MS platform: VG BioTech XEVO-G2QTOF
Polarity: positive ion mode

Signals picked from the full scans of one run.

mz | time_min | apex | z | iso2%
97.967 | 0.38 | 3.8e1 | - | -
141.958 | 0.40 | 2.0e1 | - | -
97.969 | 0.57 | 3.8e1 | - | -
73.532 | 0.70 | 5.6e1 | - | -
381.079 | 0.96 | 1.4e3 | - | -
383.084 | 0.98 | 1.5e2 | - | -
308.086 | 1.12 | 1.3e2 | - | -
308.095 | 1.36 | 1.5e2 | - | -
233.057 | 1.37 | 1.4e2 | - | -
162.018 | 1.37 | 8.5e1 | - | -
76.022 | 1.37 | 7.9e1 | - | -
179.049 | 1.39 | 3.7e2 | - | -
144.011 | 1.40 | 5.8e1 | - | -
142.033 | 1.40 | 4.0e1 | - | -
308.090 | 1.41 | 3.7e2 | - | -
162.027 | 1.41 | 1.2e2 | - | -
162.021 | 1.43 | 1.1e2 | - | -
68.997 | 1.54 | 5.3e1 | - | -
136.078 | 1.72 | 1.2e2 | - | -
123.041 | 1.73 | 6.1e1 | - | -
123.048 | 1.74 | 3.4e1 | - | -
165.054 | 1.76 | 1.3e2 | - | -
91.052 | 1.76 | 7.5e1 | - | -
86.096 | 1.81 | 4.7e2 | - | -
87.094 | 1.82 | 2.6e1 | - | -
86.095 | 1.86 | 4.0e2 | - | -
132.101 | 1.87 | 1.6e2 | - | -
132.105 | 1.88 | 1.2e2 | - | -
119.051 | 2.04 | 7.0e1 | - | -
117.034 | 2.14 | 6.7e1 | - | -
145.031 | 2.15 | 1.9e2 | - | -
163.037 | 2.16 | 2.7e2 | - | -
89.038 | 2.16 | 1.1e2 | - | -
135.041 | 2.16 | 8.2e1 | - | -
163.047 | 2.21 | 5.9e1 | - | -
121.088 | 2.27 | 1.6e2 | - | -
103.053 | 2.27 | 1.5e2 | - | -
120.080 | 2.27 | 1.3e3 | - | -
166.086 | 2.27 | 2.5e2 | - | -
166.088 | 2.29 | 2.3e2 | - | -
160.042 | 2.54 | 1.3e2 | - | -
206.042 | 2.54 | 6.5e1 | - | -
709.169 | 2.65 | 7.7e1 | - | -
163.039 | 2.66 | 1.7e3 | - | -
709.197 | 2.66 | 5.1e2 | - | -
356.103 | 2.66 | 9.2e1 | - | -
518.143 | 2.66 | 4.0e1 | - | -
337.091 | 2.67 | 9.5e1 | - | -
319.089 | 2.67 | 4.3e1 | - | -
273.062 | 2.74 | 1.9e2 | - | -
691.185 | 2.75 | 2.5e2 | - | -
355.101 | 2.75 | 9.6e1 | - | -
295.058 | 2.75 | 9.5e1 | - | -
447.121 | 2.76 | 1.3e2 | - | -
157.051 | 2.77 | 1.8e2 | - | -
325.071 | 2.77 | 1.6e2 | - | -
143.074 | 2.79 | 6.4e1 | - | -
146.060 | 2.80 | 9.4e2 | - | -
118.065 | 2.81 | 3.4e2 | - | -
144.082 | 2.82 | 1.7e2 | - | -
517.132 | 2.87 | 1.9e2 | - | -
710.204 | 2.87 | 1.8e2 | - | -
447.113 | 2.88 | 6.8e2 | - | -
499.125 | 2.88 | 3.1e2 | - | -
709.185 | 2.89 | 3.5e2 | - | -
447.127 | 2.89 | 2.5e2 | - | -
295.062 | 2.89 | 1.6e2 | - | -
296.064 | 2.89 | 1.2e2 | - | -
711.201 | 2.89 | 9.3e1 | - | -
111.044 | 2.89 | 8.9e1 | - | -
157.049 | 2.89 | 6.7e1 | - | -
279.066 | 2.89 | 4.1e1 | - | -
691.185 | 2.90 | 4.3e2 | - | -
139.034 | 2.90 | 5.6e1 | - | -
709.188 | 3.01 | 9.5e1 | - | -
691.188 | 3.01 | 8.3e1 | - | -
447.116 | 3.01 | 7.6e1 | - | -
709.213 | 3.01 | 7.0e1 | - | -
89.039 | 3.07 | 1.3e3 | 1 | -
107.047 | 3.07 | 2.3e2 | - | -
163.039 | 3.08 | 6.5e3 | 1 | 1
135.044 | 3.08 | 1.7e3 | 1 | -
117.033 | 3.08 | 1.6e3 | 1 | -
79.054 | 3.08 | 1.4e2 | - | -
77.039 | 3.08 | 8.9e1 | - | -
145.028 | 3.08 | 2.8e3 | 1 | -
90.047 | 3.15 | 2.7e1 | - | -
107.049 | 3.17 | 1.0e2 | - | -
117.031 | 3.19 | 2.1e2 | - | -
147.046 | 3.19 | 8.4e1 | - | -
135.044 | 3.40 | 6.3e2 | - | -
163.039 | 3.40 | 2.9e3 | - | -
145.029 | 3.40 | 1.1e3 | - | -
117.033 | 3.40 | 9.0e2 | 1 | -
89.037 | 3.40 | 4.5e2 | - | -
79.056 | 3.40 | 4.7e1 | - | -
112.075 | 3.46 | 4.3e2 | - | -
240.160 | 3.46 | 1.9e3 | - | -
140.107 | 3.46 | 9.7e2 | 1 | -
96.078 | 3.46 | 1.2e2 | - | -
86.096 | 3.55 | 1.3e3 | 1 | -
235.181 | 3.55 | 1.3e3 | - | -
236.186 | 3.57 | 2.6e2 | - | -
934.264 | 3.63 | 1.3e2 | - | -
932.244 | 3.66 | 1.6e3 | 1 | 15
853.273 | 3.66 | 6.7e1 | - | -
639.104 | 3.66 | 8.3e1 | - | -
657.135 | 3.67 | 4.0e1 | - | -
179.049 | 3.67 | 1.1e2 | - | -
641.123 | 3.68 | 2.8e1 | - | -
803.200 | 3.68 | 1.9e2 | - | -
934.279 | 3.69 | 8.9e1 | - | -
914.229 | 3.69 | 7.3e1 | - | -
835.282 | 3.69 | 6.3e1 | - | -
852.258 | 3.70 | 1.1e2 | - | -
834.259 | 3.70 | 9.3e1 | - | -
816.270 | 3.70 | 4.0e1 | - | -
932.224 | 3.70 | 7.0e2 | - | -
934.217 | 3.70 | 9.1e1 | - | -
914.200 | 3.71 | 3.8e1 | - | -
918.276 | 3.73 | 2.9e2 | - | -
917.250 | 3.73 | 5.4e2 | 1 | -
743.225 | 3.74 | 2.7e1 | - | -
787.218 | 3.75 | 7.3e1 | - | -
787.186 | 3.76 | 9.2e1 | - | -
224.164 | 3.81 | 4.0e3 | 1 | -
124.112 | 3.81 | 1.5e3 | 1 | -
93.069 | 3.81 | 2.9e2 | - | -
67.054 | 3.84 | 5.4e1 | - | -
648.211 | 3.88 | 2.1e3 | 1 | -
541.165 | 3.88 | 3.9e1 | - | -
509.180 | 3.88 | 3.7e2 | - | -
631.217 | 3.88 | 2.4e2 | - | -
584.183 | 3.88 | 2.4e1 | - | -
631.199 | 3.89 | 2.6e2 | - | -
510.190 | 3.89 | 1.7e2 | - | -
491.176 | 3.89 | 1.1e2 | - | -
651.218 | 3.89 | 6.6e1 | - | -
287.056 | 4.01 | 6.8e2 | - | -
288.056 | 4.01 | 1.6e2 | - | -
288.061 | 4.02 | 1.4e2 | - | -
153.021 | 4.11 | 2.5e2 | - | -
451.121 | 4.11 | 2.1e2 | - | -
287.055 | 4.12 | 2.2e4 | 1 | 3
449.108 | 4.12 | 5.9e3 | 1 | -
135.045 | 4.12 | 8.3e1 | - | -
135.040 | 4.13 | 8.4e1 | - | -
287.019 | 4.16 | 4.8e1 | - | -
449.098 | 4.24 | 2.0e2 | - | -
288.059 | 4.24 | 1.4e2 | - | -
648.211 | 4.43 | 2.1e3 | - | -
509.172 | 4.43 | 3.1e2 | - | -
650.208 | 4.43 | 2.8e2 | - | -
122.028 | 4.44 | 1.8e2 | - | -
463.180 | 4.45 | 1.1e2 | - | -
463.128 | 4.59 | 4.7e2 | - | -
633.234 | 4.65 | 2.0e2 | - | -
122.026 | 4.66 | 1.4e2 | - | -
493.176 | 4.66 | 1.2e2 | - | -
483.202 | 4.66 | 8.5e1 | - | -
634.219 | 4.66 | 2.7e2 | - | -
614.197 | 4.66 | 1.2e2 | - | -
633.197 | 4.67 | 1.6e2 | - | -
509.195 | 4.67 | 6.1e1 | - | -
633.218 | 4.68 | 3.7e2 | - | -
630.191 | 4.78 | 8.7e1 | - | -
648.212 | 4.79 | 5.2e3 | 1 | 12
122.027 | 4.79 | 6.7e2 | - | -
509.180 | 4.79 | 9.6e2 | - | -
510.190 | 4.79 | 3.2e2 | - | -
651.228 | 4.79 | 1.5e2 | - | -
630.212 | 4.79 | 1.3e2 | - | -
473.170 | 4.79 | 4.6e1 | - | -
473.152 | 4.79 | 2.3e1 | - | -
527.190 | 4.80 | 5.8e2 | 1 | -
651.201 | 4.80 | 1.3e2 | - | -
648.210 | 4.87 | 1.1e3 | 1 | -
481.175 | 4.87 | 5.8e1 | - | -
122.026 | 4.90 | 1.5e2 | - | -
491.170 | 4.90 | 2.4e1 | - | -
481.186 | 4.91 | 3.9e1 | - | -
630.190 | 4.91 | 9.2e1 | - | -
527.195 | 5.04 | 1.3e2 | - | -
607.151 | 5.05 | 2.4e2 | 1 | -
607.164 | 5.05 | 2.3e2 | - | -
491.163 | 5.05 | 1.3e2 | - | -
607.138 | 5.07 | 2.1e2 | - | -
173.093 | 5.13 | 1.7e2 | - | -
197.101 | 5.13 | 9.1e1 | - | -
173.099 | 5.17 | 9.0e1 | - | -
145.100 | 5.17 | 8.5e1 | - | -
159.078 | 5.17 | 5.8e1 | - | -
511.183 | 5.19 | 1.2e2 | - | -
463.171 | 5.20 | 5.9e1 | - | -
175.075 | 5.20 | 2.5e1 | - | -
491.151 | 5.21 | 1.4e2 | - | -
481.172 | 5.21 | 9.3e1 | - | -
171.078 | 5.22 | 8.2e1 | - | -
357.147 | 5.22 | 4.5e1 | - | -
509.181 | 5.23 | 2.4e3 | - | -
491.171 | 5.23 | 4.7e2 | - | -
473.154 | 5.23 | 1.4e2 | - | -
474.164 | 5.23 | 9.5e1 | - | -
492.186 | 5.23 | 8.0e1 | - | -
189.093 | 5.23 | 3.9e1 | - | -
512.211 | 5.23 | 2.7e1 | - | -
512.183 | 5.23 | 2.1e1 | - | -
143.085 | 5.25 | 6.4e1 | - | -
475.193 | 5.26 | 1.6e2 | - | -
591.152 | 5.30 | 8.5e2 | - | -
159.080 | 5.30 | 4.8e1 | - | -
493.188 | 5.31 | 4.0e2 | - | -
465.192 | 5.31 | 1.6e2 | - | -
201.091 | 5.40 | 5.9e1 | - | -
467.174 | 5.45 | 5.3e1 | - | -
171.081 | 5.46 | 7.6e1 | - | -
527.193 | 5.47 | 1.9e3 | 1 | 12
509.175 | 5.47 | 5.0e2 | - | -
481.190 | 5.47 | 3.8e2 | - | -
510.189 | 5.47 | 2.5e2 | - | -
485.178 | 5.47 | 1.2e2 | - | -
482.186 | 5.49 | 1.4e2 | - | -
491.169 | 5.50 | 9.2e1 | - | -
465.168 | 5.50 | 2.7e1 | - | -
528.193 | 5.51 | 5.8e2 | - | -
509.188 | 5.51 | 5.6e2 | - | -
499.196 | 5.51 | 1.1e2 | - | -
509.178 | 5.57 | 2.7e2 | - | -
485.182 | 5.57 | 1.1e2 | - | -
121.063 | 5.57 | 2.7e1 | - | -
528.177 | 5.59 | 6.2e1 | - | -
588.257 | 5.65 | 3.5e2 | - | -
421.244 | 5.66 | 1.0e2 | - | -
509.182 | 5.71 | 3.5e2 | 1 | 20
510.170 | 5.71 | 4.2e1 | - | -
491.171 | 5.71 | 1.2e2 | - | -
464.172 | 5.72 | 4.3e1 | - | -
131.085 | 5.79 | 3.0e1 | - | -
483.201 | 5.84 | 1.8e3 | - | -
612.257 | 5.85 | 1.7e2 | - | -
609.164 | 5.87 | 7.5e2 | 1 | -
233.132 | 5.87 | 2.1e2 | - | -
449.236 | 5.87 | 1.3e2 | - | -
609.184 | 5.88 | 2.9e2 | - | -
591.161 | 5.88 | 6.6e1 | - | -
484.204 | 5.89 | 3.1e2 | - | -
610.179 | 5.91 | 1.0e2 | - | -
611.175 | 5.91 | 7.3e1 | - | -
611.155 | 5.95 | 3.8e1 | - | -
509.176 | 6.01 | 4.6e2 | - | -
510.187 | 6.01 | 1.4e2 | - | -
491.175 | 6.02 | 8.4e2 | - | -
463.164 | 6.03 | 5.7e1 | - | -
509.183 | 6.03 | 5.8e2 | 1 | -
155.083 | 6.04 | 5.7e1 | - | -
511.200 | 6.05 | 2.1e1 | - | -
623.201 | 6.12 | 8.8e1 | - | -
511.195 | 6.21 | 8.9e1 | - | -
405.277 | 6.30 | 1.2e2 | - | -
509.181 | 6.33 | 6.4e2 | 1 | 9
171.079 | 6.34 | 8.5e1 | - | -
509.175 | 6.35 | 6.3e2 | - | -
491.169 | 6.35 | 9.2e1 | - | -
535.235 | 6.48 | 1.2e2 | - | -
517.216 | 6.48 | 7.1e1 | - | -
493.191 | 6.60 | 1.6e2 | - | -
492.170 | 6.61 | 9.9e1 | - | -
509.179 | 6.62 | 8.9e2 | 1 | 8
527.191 | 6.63 | 1.6e3 | 1 | -
491.172 | 6.63 | 3.1e2 | - | -
465.162 | 6.64 | 1.5e2 | - | -
171.080 | 6.64 | 7.5e1 | - | -
465.153 | 6.64 | 2.0e2 | - | -
510.208 | 6.66 | 1.1e2 | - | -
630.281 | 6.90 | 2.2e2 | - | -
403.222 | 6.90 | 9.9e1 | - | -
584.271 | 6.91 | 1.6e2 | - | -
252.148 | 6.91 | 4.5e1 | - | -
630.257 | 6.91 | 1.7e2 | - | -
584.257 | 6.91 | 5.8e1 | - | -
632.266 | 6.91 | 6.3e1 | - | -
149.023 | 7.44 | 4.1e2 | - | -
449.236 | 7.47 | 1.8e2 | - | -
449.225 | 7.48 | 1.4e2 | - | -
298.132 | 7.71 | 2.2e1 | - | -
511.197 | 7.72 | 2.0e3 | 1 | 4
493.187 | 7.72 | 1.1e3 | 1 | -
429.171 | 7.72 | 6.8e1 | - | -
475.171 | 7.73 | 2.6e2 | - | -
475.192 | 7.73 | 5.8e1 | - | -
513.219 | 7.74 | 5.8e1 | - | -
171.079 | 7.75 | 8.8e1 | - | -
433.170 | 7.75 | 4.8e1 | - | -
458.165 | 7.75 | 2.5e1 | - | -
512.190 | 7.77 | 1.1e2 | - | -
493.177 | 7.79 | 1.2e2 | - | -
95.085 | 10.90 | 5.2e1 | - | -
123.117 | 10.90 | 4.8e1 | - | -
267.270 | 10.92 | 6.0e1 | - | -
95.087 | 10.92 | 4.7e1 | - | -
109.098 | 10.92 | 2.1e1 | - | -
620.254 | 11.11 | 2.0e2 | - | -
594.276 | 11.19 | 2.3e2 | - | -
547.277 | 11.40 | 3.0e2 | - | -
607.290 | 11.40 | 2.9e3 | 1 | 5
460.225 | 11.40 | 1.9e2 | - | -
461.226 | 11.41 | 1.1e2 | - | -
111.080 | 11.57 | 4.6e1 | - | -
142.121 | 11.79 | 2.7e2 | - | -
143.124 | 11.81 | 5.5e1 | - | -
101.070 | 11.91 | 7.8e1 | - | -
142.124 | 12.00 | 2.0e2 | - | -
147.931 | 12.10 | 1.2e2 | - | -
108.906 | 12.22 | 4.3e1 | - | -
149.931 | 12.41 | 1.9e2 | - | -
147.930 | 12.47 | 1.6e2 | - | -
142.121 | 12.76 | 2.3e2 | - | -
97.970 | 13.24 | 6.9e1 | - | -
97.969 | 13.43 | 4.4e1 | - | -
97.968 | 13.93 | 3.9e1 | - | -
97.969 | 14.05 | 7.4e1 | - | -
97.967 | 14.60 | 5.2e1 | - | -
97.969 | 14.67 | 3.6e1 | - | -
